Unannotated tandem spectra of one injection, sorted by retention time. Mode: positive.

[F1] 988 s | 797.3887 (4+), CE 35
No.;ProductMz;rel_int
1;768.5389;100
2;864.3740;52
3;690.3253;41
4;719.1032;41
5;777.3456;40
6;993.5374;39
7;619.3796;37
8;774.3002;29
9;490.3124;29
10;731.3731;25
11;783.3200;25
12;898.9431;24
13;994.6097;23
14;759.6163;21

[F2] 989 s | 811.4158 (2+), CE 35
No.;ProductMz;rel_int
1;736.7032;100
2;680.4609;41
3;737.5051;29
4;1165.5403;17
5;788.4160;17
6;679.7811;17
7;722.7057;13
8;666.1646;11
9;1164.5104;11
10;1222.5388;6
11;1066.5356;6
12;794.0624;5
13;1065.4895;5
14;793.2299;5

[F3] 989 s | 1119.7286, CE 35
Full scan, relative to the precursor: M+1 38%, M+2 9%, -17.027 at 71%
No.;ProductMz;rel_int
1;987.9724;100
2;896.2227;68
3;1008.5590;29
4;1056.0220;20

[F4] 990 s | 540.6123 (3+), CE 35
No.;ProductMz;rel_int
1;736.3594;100
2;626.2571;56
3;616.1835;28
4;491.2018;25
5;521.8599;21
6;582.7498;20
7;370.3771;16
8;505.4938;16
9;517.9640;16
10;482.8655;15
11;584.1249;15
12;434.3834;14
13;471.7751;13
14;515.9466;12

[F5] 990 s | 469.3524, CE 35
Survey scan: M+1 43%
No.;ProductMz;rel_int
1;451.1138;100
2;378.9217;57
3;452.0855;46
4;428.2010;37
5;355.1595;35
6;384.2045;34
7;333.7030;31
8;397.1450;28
9;438.2184;26
10;442.0182;22
11;260.7463;21
12;453.3532;18
13;344.3924;16
14;349.7336;14

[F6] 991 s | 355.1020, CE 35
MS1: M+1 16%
No.;ProductMz;rel_int
1;163.0182;100
2;145.1538;4
3;339.0753;3

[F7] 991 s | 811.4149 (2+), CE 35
No.;ProductMz;rel_int
1;736.7548;100
2;680.5054;38
3;737.5350;30
4;679.8956;18
5;788.2719;14
6;1165.5829;14
7;722.8984;14
8;666.2299;13
9;793.7098;10
10;1164.6045;10
11;1066.5105;6
12;1222.6709;6
13;1166.4474;6
14;788.8984;5

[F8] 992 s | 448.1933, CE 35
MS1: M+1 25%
No.;ProductMz;rel_int
1;259.1730;100
2;301.1614;64
3;284.1134;49
4;430.1884;48
5;406.2011;45
6;319.3057;33
7;431.2902;12
8;277.2466;10
9;302.1722;9
10;388.2370;8
11;402.2430;7
12;413.2349;5

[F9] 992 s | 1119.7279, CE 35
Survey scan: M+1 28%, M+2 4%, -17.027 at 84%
No.;ProductMz;rel_int
1;764.9640;100
2;1031.2216;65
3;410.8668;57
4;920.3959;44
5;985.4783;43
6;1006.1566;37
7;573.2126;22
8;1008.3398;20
9;763.3018;17
10;662.9335;16
11;729.3601;15
12;390.8044;14
13;572.0514;12
14;789.0224;7

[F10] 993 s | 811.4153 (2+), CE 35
No.;ProductMz;rel_int
1;736.6700;100
2;680.3006;57
3;737.4442;34
4;788.3140;19
5;1164.5466;13
6;666.1124;13
7;723.1015;12
8;1165.5968;12
9;793.5324;11
10;1222.5563;7
11;1066.4326;7
12;1166.6538;6
13;667.0713;5
14;1221.5554;5

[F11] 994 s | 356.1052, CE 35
No.;ProductMz;rel_int
1;163.0683;100
2;164.0652;69
3;339.1730;4
4;145.0934;3

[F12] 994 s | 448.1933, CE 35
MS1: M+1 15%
No.;ProductMz;rel_int
1;259.1198;100
2;301.1234;67
3;284.1301;52
4;430.2140;52
5;406.1124;51
6;319.1852;31
7;431.2880;13
8;277.1590;11
9;302.1509;11
10;388.1638;11
11;413.0707;5
12;402.2762;5

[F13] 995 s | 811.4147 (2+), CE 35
No.;ProductMz;rel_int
1;736.6804;100
2;680.1437;49
3;737.4614;24
4;788.2355;19
5;1165.5602;14
6;666.1616;13
7;723.0651;13
8;1164.5785;11
9;681.0682;10
10;793.4651;10
11;1222.5073;7
12;1166.5216;6
13;801.9678;6
14;1065.4990;6

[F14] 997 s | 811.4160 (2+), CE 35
No.;ProductMz;rel_int
1;736.7131;100
2;680.2141;47
3;737.4908;30
4;722.8613;18
5;788.2831;16
6;1165.5486;15
7;681.0314;13
8;1164.5502;12
9;666.5936;12
10;793.9995;8
11;1222.5554;8
12;789.0020;7
13;1066.5164;6
14;793.2043;6

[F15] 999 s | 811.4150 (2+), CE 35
No.;ProductMz;rel_int
1;736.7211;100
2;680.4775;44
3;737.5703;29
4;788.2702;20
5;1165.5497;17
6;666.1329;16
7;722.7301;14
8;679.7798;12
9;1164.5364;10
10;1222.5760;8
11;728.1407;7
12;1066.5269;6
13;794.0598;6
14;793.2529;5

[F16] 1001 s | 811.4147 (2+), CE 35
No.;ProductMz;rel_int
1;736.7413;100
2;680.1745;43
3;737.5486;20
4;788.2661;18
5;1165.5768;14
6;722.8127;13
7;666.1943;12
8;1164.5168;11
9;680.9534;10
10;1066.4956;8
11;793.2061;7
12;789.0078;7
13;1222.5695;6
14;794.0529;6

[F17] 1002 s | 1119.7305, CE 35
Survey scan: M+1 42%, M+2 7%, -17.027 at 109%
No.;ProductMz;rel_int
1;1095.7451;100
2;896.5558;24
3;755.9465;12
4;810.2799;11
5;877.9167;8
6;746.8848;7
7;1089.6924;7
8;1091.6294;6
9;410.8802;5
10;585.1852;3

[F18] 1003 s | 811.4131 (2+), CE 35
No.;ProductMz;rel_int
1;736.8862;100
2;680.1631;39
3;788.3975;20
4;1165.4933;11
5;681.0511;10
6;666.1059;9
7;722.7660;9
8;1164.4998;9
9;1066.4668;6
10;1222.6101;5
11;793.1729;5
12;1065.4338;5
13;794.1105;5
14;1166.5874;4

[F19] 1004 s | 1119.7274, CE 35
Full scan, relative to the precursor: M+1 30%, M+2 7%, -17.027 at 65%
No.;ProductMz;rel_int
1;962.5636;100
2;1093.1545;87
3;655.3149;63
4;728.9395;51

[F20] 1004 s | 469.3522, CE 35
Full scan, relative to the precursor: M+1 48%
No.;ProductMz;rel_int
1;378.9569;100
2;450.9692;62
3;194.9734;60
4;396.9963;49
5;345.7042;32
6;225.2741;28
7;367.2587;28
8;289.1480;24
9;338.0162;20
10;355.3989;18
11;371.4105;18
12;408.0055;18
13;410.1789;17
14;408.9109;16

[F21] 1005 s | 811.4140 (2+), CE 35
No.;ProductMz;rel_int
1;736.6401;100
2;680.1223;50
3;737.4566;23
4;788.2085;18
5;1165.5305;14
6;1164.5547;11
7;681.0057;11
8;722.9725;11
9;666.4826;9
10;793.3071;8
11;727.8904;6
12;1066.4896;6
13;1222.5487;6
14;1065.4924;6

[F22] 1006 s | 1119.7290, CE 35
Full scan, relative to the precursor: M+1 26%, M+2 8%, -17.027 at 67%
No.;ProductMz;rel_int
1;922.0461;100
2;988.4656;65
3;924.6140;50
4;551.3843;23
5;816.2635;21
6;890.4612;21

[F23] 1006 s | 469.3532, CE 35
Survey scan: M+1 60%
No.;ProductMz;rel_int
1;338.1651;100
2;450.5427;84
3;460.2679;55
4;379.0736;54
5;293.9046;50
6;421.2050;45
7;356.0674;44
8;356.8597;42
9;291.0989;23
10;428.0973;21
11;367.3837;19
12;433.0146;19
13;370.9378;19
14;413.3581;18

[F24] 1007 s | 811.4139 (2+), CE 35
No.;ProductMz;rel_int
1;736.6830;100
2;680.1672;49
3;737.4603;27
4;788.1625;21
5;666.1288;16
6;722.9844;12
7;1165.5170;12
8;1164.6050;11
9;680.9669;11
10;793.6821;8
11;1065.5385;6
12;1222.5713;6
13;789.0727;6
14;1066.5383;6

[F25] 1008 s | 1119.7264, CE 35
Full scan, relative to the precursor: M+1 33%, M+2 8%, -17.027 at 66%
No.;ProductMz;rel_int
1;1042.9805;100
2;1069.5420;81
3;1092.3811;77
4;671.3484;74
5;957.2335;68
6;685.6311;56
7;509.2309;55
8;640.4357;48
9;1021.3193;34
10;1102.3342;26

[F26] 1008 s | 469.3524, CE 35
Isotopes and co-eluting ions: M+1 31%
No.;ProductMz;rel_int
1;451.2890;100
2;453.8959;78
3;338.1434;57
4;410.9759;55
5;422.9959;54
6;442.3999;41
7;452.1022;39
8;421.4510;37
9;397.1613;37
10;310.1975;34
11;394.0286;27
12;201.1083;24
13;363.0145;24
14;351.0314;23

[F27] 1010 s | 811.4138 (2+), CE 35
No.;ProductMz;rel_int
1;736.6431;100
2;680.1638;45
3;737.5821;18
4;1164.5326;13
5;788.5490;12
6;1165.4980;11
7;666.1657;11
8;681.0426;9
9;722.6468;8
10;801.8220;7
11;787.8246;7
12;1065.4752;7
13;793.1968;6
14;1221.6038;5

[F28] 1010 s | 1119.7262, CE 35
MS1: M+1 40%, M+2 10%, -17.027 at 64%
No.;ProductMz;rel_int
1;795.0690;100
2;509.4238;72
3;406.2716;26
4;672.4067;24
5;796.1895;23
6;957.9678;20
7;671.2366;18
8;957.3239;17
9;874.7700;16
10;1091.7378;15
11;632.8112;14
12;421.1501;11
13;1025.5479;11
14;670.5839;8

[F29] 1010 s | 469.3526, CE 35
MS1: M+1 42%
No.;ProductMz;rel_int
1;310.1452;100
2;451.0589;88
3;355.2631;59
4;433.2887;40
5;278.1089;38
6;394.4180;35
7;197.2251;32
8;357.3436;31
9;296.3065;30
10;427.8329;26
11;215.2296;24
12;438.1975;23
13;409.4043;20
14;265.0250;19

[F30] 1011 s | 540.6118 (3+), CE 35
No.;ProductMz;rel_int
1;736.4750;100
2;509.6840;76
3;525.1798;70
4;722.9345;49
5;474.3678;47
6;444.2805;46
7;526.0317;41
8;498.5162;34
9;936.5767;31
10;484.0903;26
11;378.9343;25
12;522.6306;22
13;735.3858;21
14;500.6290;21

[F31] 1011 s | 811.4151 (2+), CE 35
No.;ProductMz;rel_int
1;736.7221;100
2;680.1986;55
3;737.4523;28
4;788.1398;17
5;1165.5750;15
6;1164.6467;12
7;666.1589;12
8;681.0514;11
9;722.6957;10
10;793.6159;10
11;1065.4744;7
12;788.9550;6
13;1222.5363;6
14;728.1343;6

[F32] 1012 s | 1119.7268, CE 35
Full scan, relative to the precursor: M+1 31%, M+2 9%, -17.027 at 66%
No.;ProductMz;rel_int
1;795.2230;100
2;509.1793;45
3;671.2619;32
4;796.0503;21
5;957.3839;19
6;794.6166;16
7;948.9900;10
8;814.1720;9
9;672.2899;7
10;1005.5317;6
11;966.7590;6
12;796.8342;5
13;465.2891;5
14;633.0385;5

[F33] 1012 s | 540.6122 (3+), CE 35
No.;ProductMz;rel_int
1;736.4391;100
2;491.0699;27
3;489.7048;20
4;680.1454;19
5;509.8217;18
6;728.1843;16
7;426.2246;9
8;737.0417;9
9;505.8533;9
10;523.2088;9
11;468.9672;7
12;519.8664;6
13;332.1828;6
14;406.6084;6

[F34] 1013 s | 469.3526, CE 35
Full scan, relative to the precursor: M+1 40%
No.;ProductMz;rel_int
1;451.0986;100
2;438.1827;84
3;446.8129;54
4;407.4339;50
5;263.1925;48
6;364.0933;48
7;455.5411;47
8;423.0881;46
9;413.3030;42
10;396.7249;36
11;346.3163;35
12;405.0114;33
13;329.1378;31
14;340.1766;28

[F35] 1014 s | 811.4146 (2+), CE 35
No.;ProductMz;rel_int
1;736.9986;100
2;680.1443;52
3;736.2718;35
4;788.1993;18
5;1165.4980;15
6;1164.5376;14
7;680.9528;11
8;666.5550;10
9;722.6870;10
10;793.5749;9
11;1066.5024;8
12;788.8890;8
13;665.8837;7
14;1065.5007;6

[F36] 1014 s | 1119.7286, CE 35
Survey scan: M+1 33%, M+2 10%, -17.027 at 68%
No.;ProductMz;rel_int
1;795.2026;100
2;509.1849;30
3;671.1721;20
4;796.2225;19
5;1078.3859;16
6;939.2258;11
7;824.3038;7
8;981.8687;6
9;491.2424;5
10;1105.6693;5
11;609.2127;4

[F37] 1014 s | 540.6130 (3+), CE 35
No.;ProductMz;rel_int
1;736.3931;100
2;474.7318;56
3;497.6281;33
4;752.3609;28
5;379.1727;28
6;532.4092;27
7;498.8577;26
8;310.1415;16
9;328.1271;14
10;409.3997;14
11;308.5687;13
12;732.3796;12
13;386.1645;12
14;665.9621;12

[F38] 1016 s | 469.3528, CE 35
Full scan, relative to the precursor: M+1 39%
No.;ProductMz;rel_int
1;447.0814;100
2;397.0191;57
3;410.3258;34
4;147.0601;25
5;451.2826;24
6;455.3506;23
7;305.1721;23
8;367.2994;19
9;433.2423;17
10;289.0594;16
11;452.3571;16
12;378.1740;16
13;445.6729;14
14;384.2201;14

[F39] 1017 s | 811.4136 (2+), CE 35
No.;ProductMz;rel_int
1;736.6796;100
2;680.4619;50
3;737.4718;27
4;788.3355;22
5;679.7646;17
6;1165.6094;16
7;722.9164;15
8;666.2104;13
9;1164.5269;11
10;1066.5566;7
11;1065.4700;7
12;1222.5801;7
13;727.6553;6
14;788.9666;6

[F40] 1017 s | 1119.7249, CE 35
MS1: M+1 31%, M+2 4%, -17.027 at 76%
No.;ProductMz;rel_int
1;830.4209;100
2;509.4728;90
3;794.9772;32
4;796.1451;14

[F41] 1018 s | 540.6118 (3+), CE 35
No.;ProductMz;rel_int
1;736.5167;100
2;487.3531;65
3;523.3046;64
4;497.5978;54
5;420.4051;51
6;481.3810;51
7;524.0402;47
8;529.3580;38
9;494.8118;36
10;735.2831;35
11;331.3021;33
12;532.3911;29
13;584.5026;21
14;197.4265;20

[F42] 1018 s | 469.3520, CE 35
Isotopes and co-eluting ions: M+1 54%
No.;ProductMz;rel_int
1;460.4016;100
2;425.7812;83
3;427.8268;56
4;424.4080;49
5;423.2034;48
6;409.9714;46
7;451.0736;40
8;370.7949;38
9;351.3059;36
10;342.9771;35
11;340.1082;31
12;289.0267;29
13;367.2561;25
14;338.3498;20

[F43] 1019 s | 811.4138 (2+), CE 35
No.;ProductMz;rel_int
1;736.7503;100
2;680.3399;61
3;737.4824;42
4;788.4539;24
5;722.9041;20
6;1165.5779;17
7;666.3056;16
8;1164.5199;12
9;1066.4933;9
10;1222.5332;8
11;793.3578;6
12;727.7983;6
13;728.4370;5
14;794.0739;5

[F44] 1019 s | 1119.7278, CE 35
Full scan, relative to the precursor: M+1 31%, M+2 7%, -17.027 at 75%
No.;ProductMz;rel_int
1;1070.8445;100
2;796.3997;46
3;577.2964;36
4;1021.7075;28
5;671.2924;27
6;910.6741;12

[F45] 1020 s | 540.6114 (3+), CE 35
No.;ProductMz;rel_int
1;736.3935;100
2;523.5432;21
3;672.0563;16
4;469.0323;15
5;583.5682;14
6;513.3105;13
7;371.5336;13
8;521.7332;13
9;173.0652;13
10;472.1527;12
11;421.2460;11
12;215.2968;9
13;409.2079;8
14;361.0507;8

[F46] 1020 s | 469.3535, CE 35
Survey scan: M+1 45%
No.;ProductMz;rel_int
1;428.1843;100
2;451.1524;64
3;351.0810;57
4;305.2606;46
5;308.1250;38
6;340.0474;38
7;345.1656;37
8;426.3067;37
9;461.1592;31
10;371.3120;31
11;343.0869;28
12;356.3383;28
13;453.2104;28
14;359.2393;27

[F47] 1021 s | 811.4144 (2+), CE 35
No.;ProductMz;rel_int
1;736.6811;100
2;680.4865;39
3;788.2989;24
4;737.4616;22
5;679.7686;15
6;1165.6013;14
7;1164.5530;13
8;666.4963;10
9;723.1650;9
10;665.8497;7
11;793.0964;6
12;1065.4277;6
13;1222.5514;6
14;722.4412;6

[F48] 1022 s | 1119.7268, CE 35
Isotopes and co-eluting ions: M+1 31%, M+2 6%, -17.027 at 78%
No.;ProductMz;rel_int
1;1008.6155;100
2;545.2895;39
3;681.4456;38

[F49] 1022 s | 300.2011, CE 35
No.;ProductMz;rel_int
1;283.1709;100

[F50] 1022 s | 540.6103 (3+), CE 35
No.;ProductMz;rel_int
1;512.4986;100
2;484.7101;96
3;469.5234;76
4;167.4164;64
5;377.0132;62
6;378.1636;61
7;379.2220;57
8;745.0925;56
9;497.4188;53
10;449.2460;53
11;899.3506;51
12;513.1866;48
13;408.1605;46
14;499.2543;40

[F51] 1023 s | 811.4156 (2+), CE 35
No.;ProductMz;rel_int
1;736.6396;100
2;680.0855;45
3;737.5415;16
4;788.2112;15
5;1164.5651;14
6;1165.5842;14
7;681.0244;10
8;666.4695;10
9;722.6732;10
10;802.0261;7
11;793.7068;7
12;1065.5270;7
13;665.8500;6
14;727.8726;5

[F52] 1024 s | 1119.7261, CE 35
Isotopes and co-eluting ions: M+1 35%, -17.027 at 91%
No.;ProductMz;rel_int
1;1008.7996;100
2;985.7087;70
3;671.5460;26
4;737.7438;21
5;1091.6981;17

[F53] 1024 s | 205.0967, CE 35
No.;ProductMz;rel_int
1;188.0906;100

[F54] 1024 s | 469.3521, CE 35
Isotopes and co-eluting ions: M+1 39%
No.;ProductMz;rel_int
1;451.2401;100
2;353.0008;90
3;450.4122;82
4;422.9525;74
5;203.1737;72
6;316.8313;57
7;428.2121;51
8;415.0933;45
9;413.0309;43
10;393.2357;41
11;372.0227;38
12;167.8521;37
13;452.1556;36
14;387.6904;32

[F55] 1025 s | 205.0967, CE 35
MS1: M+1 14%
No.;ProductMz;rel_int
1;188.0867;100

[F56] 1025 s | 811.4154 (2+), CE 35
No.;ProductMz;rel_int
1;736.9639;100
2;680.1870;60
3;736.3196;37
4;788.0831;20
5;666.1613;17
6;1165.5615;15
7;722.7458;15
8;680.9575;14
9;1164.5059;14
10;788.9642;9
11;793.5306;9
12;1065.4802;8
13;1066.4924;8
14;727.8688;8

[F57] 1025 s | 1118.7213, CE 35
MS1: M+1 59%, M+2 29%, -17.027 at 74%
No.;ProductMz;rel_int
1;1091.8744;100
2;509.0892;27
3;496.4266;13

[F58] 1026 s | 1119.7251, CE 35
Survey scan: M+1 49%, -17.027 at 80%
No.;ProductMz;rel_int
1;863.5297;100
2;1091.7892;38
3;515.3566;33

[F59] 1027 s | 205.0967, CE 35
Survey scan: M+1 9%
No.;ProductMz;rel_int
1;188.0727;100

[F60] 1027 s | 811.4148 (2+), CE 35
No.;ProductMz;rel_int
1;736.6391;100
2;680.2473;57
3;737.4525;18
4;1164.5253;13
5;788.5176;13
6;666.1112;12
7;1165.5925;11
8;793.7061;9
9;787.8572;8
10;1222.5596;7
11;723.0220;6
12;1065.4762;6
13;722.3783;5
14;1066.4463;5

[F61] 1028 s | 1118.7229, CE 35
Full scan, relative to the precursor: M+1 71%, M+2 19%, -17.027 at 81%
No.;ProductMz;rel_int
1;810.7059;100
2;1086.5693;53
3;1017.4707;15
4;669.8015;8

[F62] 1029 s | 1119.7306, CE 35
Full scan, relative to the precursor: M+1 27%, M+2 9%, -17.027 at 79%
No.;ProductMz;rel_int
1;847.5503;100
2;671.4613;88
3;1092.7866;57
4;1097.0063;17

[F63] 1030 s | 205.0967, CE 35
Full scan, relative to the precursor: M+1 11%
No.;ProductMz;rel_int
1;188.0766;100

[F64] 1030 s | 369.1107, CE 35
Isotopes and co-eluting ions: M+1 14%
No.;ProductMz;rel_int
1;207.0688;100
2;130.1460;4

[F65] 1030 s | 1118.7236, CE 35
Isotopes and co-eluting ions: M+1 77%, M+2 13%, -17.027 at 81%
No.;ProductMz;rel_int
1;600.8909;100

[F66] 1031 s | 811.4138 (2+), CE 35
No.;ProductMz;rel_int
1;737.0022;100
2;736.3393;72
3;680.1059;68
4;788.0783;27
5;722.6635;20
6;666.1508;20
7;1164.5432;17
8;680.9962;17
9;1165.5618;15
10;793.1868;12
11;1065.4187;10
12;1066.4487;10
13;1222.6130;9
14;788.8182;9

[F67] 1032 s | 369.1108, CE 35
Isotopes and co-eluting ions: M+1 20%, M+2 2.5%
No.;ProductMz;rel_int
1;207.1023;100
2;174.1611;3

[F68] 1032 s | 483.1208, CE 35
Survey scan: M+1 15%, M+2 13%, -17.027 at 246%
No.;ProductMz;rel_int
1;465.6807;100
2;472.1994;31
3;464.7454;28
4;303.2953;18
5;450.4356;16
6;287.3228;13
7;371.1026;9
8;399.2363;8
9;254.2260;8
10;474.0352;7
11;466.5387;6
12;352.2269;5
13;289.0786;4
14;423.3723;4

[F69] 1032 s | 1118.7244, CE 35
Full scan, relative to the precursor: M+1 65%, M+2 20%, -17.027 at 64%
No.;ProductMz;rel_int
1;1060.7729;100
2;578.8014;46
3;1058.1094;30

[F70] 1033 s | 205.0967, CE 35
No.;ProductMz;rel_int
1;188.0591;100

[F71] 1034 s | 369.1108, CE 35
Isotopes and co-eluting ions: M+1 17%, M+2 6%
No.;ProductMz;rel_int
1;207.0921;100
2;130.0805;4

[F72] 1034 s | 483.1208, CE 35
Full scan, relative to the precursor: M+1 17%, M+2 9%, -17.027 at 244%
No.;ProductMz;rel_int
1;465.2065;100
2;465.9190;96
3;321.2423;11
4;164.8853;9
5;419.3288;9
6;368.7859;8
7;442.2014;7
8;425.4492;6
9;448.8067;5
10;309.9636;3
11;267.0685;3
12;384.9572;3

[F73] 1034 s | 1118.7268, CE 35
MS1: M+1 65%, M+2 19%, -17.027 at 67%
No.;ProductMz;rel_int
1;654.8705;100
2;894.4556;96
3;650.3718;61
4;864.8333;48
5;1100.2136;32
6;664.0782;13

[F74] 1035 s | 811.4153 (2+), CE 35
No.;ProductMz;rel_int
1;736.6248;100
2;680.5298;35
3;679.7953;24
4;737.4828;21
5;788.1485;18
6;1164.5249;14
7;1165.5439;13
8;666.0609;11
9;723.0613;10
10;793.5679;8
11;1065.4673;6
12;722.4096;5
13;1221.6248;5
14;1066.5055;5

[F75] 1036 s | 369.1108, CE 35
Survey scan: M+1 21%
No.;ProductMz;rel_int
1;207.0705;100
2;309.1384;4
3;130.1206;4

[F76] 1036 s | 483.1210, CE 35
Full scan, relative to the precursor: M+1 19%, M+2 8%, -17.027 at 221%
No.;ProductMz;rel_int
1;445.8430;100
2;442.1545;89
3;284.2552;68
4;368.8922;66
5;305.0283;62
6;427.2295;61
7;383.0390;60
8;321.1505;48
9;299.2460;30
10;246.7783;29
11;190.9003;29
12;395.0695;29
13;461.9931;24
14;393.4078;21

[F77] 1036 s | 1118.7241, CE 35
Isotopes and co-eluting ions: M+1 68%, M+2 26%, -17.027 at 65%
No.;ProductMz;rel_int
1;986.4626;100
2;979.2987;83
3;795.2269;79

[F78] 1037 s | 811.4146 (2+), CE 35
No.;ProductMz;rel_int
1;736.6216;100
2;680.6180;36
3;737.5068;23
4;679.8266;21
5;1164.5435;16
6;788.1494;15
7;1165.5369;11
8;666.1318;11
9;723.0275;11
10;722.3101;6
11;793.2251;6
12;1065.5382;5
13;801.7817;5
14;1222.5409;5

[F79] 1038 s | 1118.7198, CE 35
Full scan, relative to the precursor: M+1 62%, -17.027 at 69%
No.;ProductMz;rel_int
1;996.2213;100
2;1056.2610;77
3;442.7303;44
4;795.2177;39
5;615.4744;17

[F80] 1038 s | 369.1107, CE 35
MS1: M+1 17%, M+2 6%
No.;ProductMz;rel_int
1;207.1228;100
2;327.1594;8
3;310.0733;7
4;249.0590;5
5;328.3948;3
6;174.0408;3

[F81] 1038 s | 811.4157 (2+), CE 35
No.;ProductMz;rel_int
1;736.6564;100
2;680.1042;42
3;737.4495;24
4;788.4751;15
5;722.7026;15
6;1164.5168;15
7;1165.5143;13
8;680.8531;11
9;787.8428;8
10;793.6224;8
11;666.4932;7
12;665.8044;6
13;1221.5759;6
14;1065.4685;6

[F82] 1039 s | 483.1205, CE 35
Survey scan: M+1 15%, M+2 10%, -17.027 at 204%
No.;ProductMz;rel_int
1;465.8417;100
2;465.0891;85
3;320.9903;32
4;441.8731;25
5;336.0663;18
6;359.2062;11
7;320.1192;9
8;458.7484;7
9;466.6795;6
10;462.4975;6
11;446.4146;5
12;450.3728;5
13;337.9550;4

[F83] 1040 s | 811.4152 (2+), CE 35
No.;ProductMz;rel_int
1;736.7394;100
2;680.2059;43
3;737.4953;30
4;788.4059;21
5;1165.5320;14
6;666.1919;12
7;1164.5127;11
8;722.7165;10
9;680.8350;9
10;728.1177;8
11;802.1129;7
12;794.0320;7
13;793.3685;7
14;1166.6295;6

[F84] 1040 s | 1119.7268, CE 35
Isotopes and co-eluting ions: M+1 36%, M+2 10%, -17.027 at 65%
No.;ProductMz;rel_int
1;493.6014;100
2;656.2703;64
3;1091.5167;55
4;649.6290;16

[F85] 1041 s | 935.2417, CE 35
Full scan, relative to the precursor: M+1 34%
No.;ProductMz;rel_int
1;908.6389;100
2;839.0500;62
3;786.3625;34
4;773.3228;25
5;311.0023;15
6;821.8840;15
7;448.8631;12
8;899.0827;8
9;916.8028;8
10;823.5121;7
11;805.3484;6
12;843.3315;4

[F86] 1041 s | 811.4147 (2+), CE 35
No.;ProductMz;rel_int
1;736.7352;100
2;680.2373;43
3;737.4307;32
4;788.5580;20
5;1165.6217;17
6;722.9222;13
7;666.6082;11
8;793.7394;11
9;680.9274;11
10;1164.5326;7
11;1066.5372;7
12;665.8902;6
13;1222.5638;6
14;727.9068;5

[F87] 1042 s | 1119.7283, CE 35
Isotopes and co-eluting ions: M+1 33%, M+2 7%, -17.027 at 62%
No.;ProductMz;rel_int
1;982.9562;100
2;1044.7352;56

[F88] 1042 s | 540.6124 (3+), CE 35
No.;ProductMz;rel_int
1;736.9510;100
2;736.2993;73
3;525.6566;30
4;509.6373;20
5;411.9752;12
6;1137.7830;10
7;308.9191;9
8;523.0508;9
9;474.9067;8
10;484.2859;7
11;378.0298;7
12;680.2462;7
13;497.2847;6
14;626.2106;6

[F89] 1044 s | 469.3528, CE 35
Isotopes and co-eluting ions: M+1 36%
No.;ProductMz;rel_int
1;340.0802;100
2;451.2928;79
3;416.2002;79
4;411.7346;77
5;452.7548;72
6;460.3406;70
7;425.0787;54
8;437.7399;53
9;201.1219;43
10;219.1078;38
11;184.8226;33
12;353.1561;32
13;330.0193;27
14;348.1041;26

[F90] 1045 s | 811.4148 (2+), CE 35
No.;ProductMz;rel_int
1;736.9902;100
2;680.7548;44
3;679.9665;25
4;736.3193;21
5;1165.5903;20
6;788.5450;17
7;666.1988;12
8;1164.5776;11
9;722.6944;11
10;728.0618;10
11;794.1521;8
12;1222.6584;7
13;1066.5074;7
14;723.4121;6

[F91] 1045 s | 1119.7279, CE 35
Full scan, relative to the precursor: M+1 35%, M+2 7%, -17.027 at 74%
No.;ProductMz;rel_int
1;980.1362;100
2;1086.7861;70
3;751.4280;68
4;1092.8555;63
5;1040.0619;55
6;1076.8335;38

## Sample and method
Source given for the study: Brassica oleracea var. capitata
Instrument: LTQ-FT (Thermo Fisher Scientific)
Run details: tissue: leaf; cultivar: K7-705; organism: Brassica oleracea var. capitata
Project: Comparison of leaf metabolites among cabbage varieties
